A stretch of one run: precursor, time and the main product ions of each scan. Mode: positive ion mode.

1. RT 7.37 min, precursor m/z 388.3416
129.0910 (rel. 78); 130.0932 (rel. 21); 131.0871 (rel. 3); 135.0822 (rel. 3); 136.9307 (rel. 3); 159.1149 (rel. 4); 172.9527 (rel. 4); 187.1534 (rel. 3); 197.9812 (rel. 4); 209.1562 (rel. 3); 219.0689 (rel. 4); 231.1353 (rel. 3); 247.7827 (rel. 4); 251.9891 (rel. 5); 261.2224 (rel. 4); 277.2142 (rel. 4); 279.1526 (rel. 3); 303.2143 (rel. 4); 327.1707 (rel. 4); 337.1835 (rel. 3); 350.1365 (rel. 4); 351.1929 (rel. 5); 353.2708 (rel. 5); 386.3131 (rel. 4); 388.3440 (rel. 100).

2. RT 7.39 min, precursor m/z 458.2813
136.9316 (rel. 18); 140.0701 (rel. 14); 154.9423 (rel. 23); 172.9544 (rel. 6); 176.9951 (rel. 9); 210.9720 (rel. 24); 215.9941 (rel. 9); 228.9797 (rel. 14); 246.9833 (rel. 9); 266.2826 (rel. 9); 270.9316 (rel. 7); 284.3002 (rel. 19); 308.9401 (rel. 11); 364.9727 (rel. 10); 399.2347 (rel. 8); 417.2390 (rel. 100); 418.2465 (rel. 22); 419.2520 (rel. 13); 433.2050 (rel. 7); 435.2347 (rel. 8); 435.7501 (rel. 12); 436.2547 (rel. 10); 436.7641 (rel. 13); 437.2619 (rel. 7); 451.2115 (rel. 31); 453.2245 (rel. 17); 456.3352 (rel. 10); 458.2758 (rel. 33).

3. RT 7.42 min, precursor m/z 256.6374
91.0510 (rel. 13); 115.9626 (rel. 17); 118.9212 (rel. 66); 136.8855 (rel. 15); 136.9338 (rel. 43); 137.0372 (rel. 20); 154.9441 (rel. 50); 162.0927 (rel. 26); 163.0434 (rel. 25); 167.0751 (rel. 24); 172.1118 (rel. 15); 172.9503 (rel. 40); 175.1478 (rel. 20); 186.1189 (rel. 15); 190.0969 (rel. 24); 190.9626 (rel. 100); 192.9601 (rel. 19); 197.9792 (rel. 23); 198.9713 (rel. 18); 210.9729 (rel. 26); 211.1458 (rel. 24); 212.1479 (rel. 34); 214.1529 (rel. 47); 215.1638 (rel. 35); 227.1689 (rel. 19); 229.9881 (rel. 15); 237.2234 (rel. 15); 246.9877 (rel. 41).

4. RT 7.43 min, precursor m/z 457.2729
118.9203 (rel. 8); 136.9320 (rel. 15); 140.0663 (rel. 7); 145.9989 (rel. 7); 149.0927 (rel. 7); 154.9436 (rel. 12); 172.9546 (rel. 15); 176.9934 (rel. 28); 190.9671 (rel. 10); 210.9680 (rel. 16); 228.9797 (rel. 24); 246.9897 (rel. 9); 252.9222 (rel. 13); 266.2857 (rel. 28); 284.3001 (rel. 15); 308.9421 (rel. 10); 337.1613 (rel. 8); 365.2675 (rel. 6); 399.2235 (rel. 10); 417.2388 (rel. 100); 418.2322 (rel. 8); 420.2195 (rel. 6); 433.2033 (rel. 15); 435.7472 (rel. 32); 436.7519 (rel. 6); 451.2128 (rel. 38); 452.2165 (rel. 9); 457.2737 (rel. 78).

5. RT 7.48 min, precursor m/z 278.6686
81.0684 (rel. 48); 95.0460 (rel. 33); 97.1013 (rel. 64); 104.1053 (rel. 100); 109.1017 (rel. 54); 131.0042 (rel. 37); 136.9380 (rel. 48); 141.1795 (rel. 45); 143.0984 (rel. 54); 149.0148 (rel. 47); 154.9460 (rel. 61); 162.9503 (rel. 39); 172.9547 (rel. 49); 179.1452 (rel. 48); 180.9605 (rel. 39); 184.0723 (rel. 64); 198.9677 (rel. 41); 208.9754 (rel. 37); 221.1138 (rel. 50); 226.0222 (rel. 38); 228.9780 (rel. 42); 235.1686 (rel. 57); 236.1756 (rel. 77); 261.1614 (rel. 36); 263.2385 (rel. 37); 264.8040 (rel. 33); 267.8457 (rel. 51); 269.2883 (rel. 34).

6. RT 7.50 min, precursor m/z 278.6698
86.0984 (rel. 52); 97.0994 (rel. 33); 109.1025 (rel. 36); 111.1181 (rel. 53); 118.9212 (rel. 80); 124.9972 (rel. 62); 125.1333 (rel. 33); 136.9312 (rel. 61); 137.1355 (rel. 37); 139.0341 (rel. 35); 167.0436 (rel. 47); 172.9592 (rel. 49); 185.1508 (rel. 35); 190.9692 (rel. 35); 198.9698 (rel. 69); 216.9795 (rel. 65); 236.9709 (rel. 38); 245.2314 (rel. 89); 251.8331 (rel. 54); 258.0429 (rel. 41); 260.1518 (rel. 31); 260.8926 (rel. 29); 261.1506 (rel. 29); 261.2216 (rel. 31); 269.1545 (rel. 100); 269.8771 (rel. 27); 272.9664 (rel. 28); 275.7604 (rel. 45).

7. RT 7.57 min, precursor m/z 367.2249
140.1094 (rel. 5); 152.0576 (rel. 5); 161.0992 (rel. 6); 164.0766 (rel. 4); 170.1108 (rel. 4); 175.1309 (rel. 4); 186.0345 (rel. 4); 187.1388 (rel. 7); 213.1319 (rel. 5); 216.1767 (rel. 6); 238.1641 (rel. 4); 241.0895 (rel. 4); 261.1125 (rel. 4); 288.1936 (rel. 4); 290.1071 (rel. 4); 291.2765 (rel. 4); 293.1225 (rel. 4); 316.1396 (rel. 6); 316.8816 (rel. 4); 345.7617 (rel. 5); 347.2582 (rel. 4); 349.2201 (rel. 9); 362.1780 (rel. 4); 365.1390 (rel. 8); 365.2011 (rel. 40); 365.2887 (rel. 8); 365.7114 (rel. 5); 367.2242 (rel. 100).

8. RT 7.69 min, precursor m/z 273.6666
75.1028 (rel. 33); 86.0982 (rel. 29); 104.1028 (rel. 41); 112.9894 (rel. 28); 118.9275 (rel. 29); 124.9978 (rel. 75); 136.9133 (rel. 27); 136.9320 (rel. 51); 148.0305 (rel. 37); 150.0329 (rel. 23); 154.9415 (rel. 83); 172.9500 (rel. 36); 184.0755 (rel. 93); 190.9611 (rel. 88); 193.9627 (rel. 24); 198.9680 (rel. 31); 216.9777 (rel. 62); 228.9581 (rel. 24); 228.9760 (rel. 45); 244.2649 (rel. 100); 244.9380 (rel. 27); 245.2662 (rel. 22); 246.9768 (rel. 31); 254.9882 (rel. 25); 255.2482 (rel. 36); 262.0440 (rel. 28); 272.1501 (rel. 41).

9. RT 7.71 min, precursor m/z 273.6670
86.0984 (rel. 15); 104.1077 (rel. 32); 136.9314 (rel. 17); 148.9852 (rel. 13); 149.0122 (rel. 20); 159.0557 (rel. 13); 166.0467 (rel. 11); 167.0457 (rel. 20); 172.9556 (rel. 17); 180.9578 (rel. 21); 184.0743 (rel. 47); 185.0759 (rel. 19); 198.9702 (rel. 35); 210.9714 (rel. 12); 216.9804 (rel. 33); 226.0192 (rel. 14); 228.9751 (rel. 13); 244.0210 (rel. 24); 244.2675 (rel. 100); 245.2633 (rel. 19); 246.9949 (rel. 24); 253.1378 (rel. 17); 254.2469 (rel. 25); 254.9956 (rel. 30).

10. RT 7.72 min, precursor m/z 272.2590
104.1049 (rel. 23); 112.9911 (rel. 15); 118.9229 (rel. 13); 119.9533 (rel. 6); 131.0043 (rel. 14); 136.9355 (rel. 5); 156.0735 (rel. 6); 167.0225 (rel. 7); 180.9598 (rel. 6); 183.0465 (rel. 6); 184.0717 (rel. 26); 184.1144 (rel. 16); 190.9640 (rel. 9); 198.9682 (rel. 9); 216.9748 (rel. 5); 228.9782 (rel. 11); 242.1961 (rel. 16); 243.1531 (rel. 6); 243.1942 (rel. 18); 244.0244 (rel. 7); 244.1861 (rel. 5); 244.2636 (rel. 23); 246.1569 (rel. 6); 258.0249 (rel. 8); 270.1863 (rel. 14); 272.2598 (rel. 100).

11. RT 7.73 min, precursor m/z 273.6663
86.0980 (rel. 16); 90.0547 (rel. 11); 101.9539 (rel. 14); 104.1090 (rel. 21); 121.1052 (rel. 11); 136.9353 (rel. 13); 139.0324 (rel. 11); 152.1272 (rel. 12); 162.9539 (rel. 11); 172.9541 (rel. 18); 180.9604 (rel. 13); 184.0748 (rel. 23); 198.9629 (rel. 22); 204.8668 (rel. 12); 228.9751 (rel. 13); 234.9872 (rel. 14); 244.1902 (rel. 12); 244.2632 (rel. 100); 245.2685 (rel. 28); 251.8055 (rel. 16); 254.2467 (rel. 33); 258.0358 (rel. 15); 271.0688 (rel. 12).

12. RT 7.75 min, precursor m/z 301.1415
77.0412 (rel. 8); 81.0474 (rel. 7); 83.0497 (rel. 9); 107.0812 (rel. 7); 161.1362 (rel. 7); 165.1667 (rel. 10); 169.9968 (rel. 7); 174.9574 (rel. 8); 183.1187 (rel. 8); 184.0740 (rel. 15); 198.0551 (rel. 10); 198.2177 (rel. 6); 199.9397 (rel. 10); 209.9713 (rel. 8); 211.1457 (rel. 7); 219.1699 (rel. 8); 233.1463 (rel. 9); 237.9933 (rel. 11); 238.8351 (rel. 8); 254.1953 (rel. 7); 254.2483 (rel. 6); 258.1161 (rel. 7); 258.2809 (rel. 10); 260.9140 (rel. 11); 273.8185 (rel. 9); 278.1644 (rel. 8); 282.2537 (rel. 16); 301.1393 (rel. 100).

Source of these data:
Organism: Mus musculus
Instrument: maXis
Sample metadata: material: small intestine; treatment: Streptococcus with saline
Title: CalTech murine model autism study
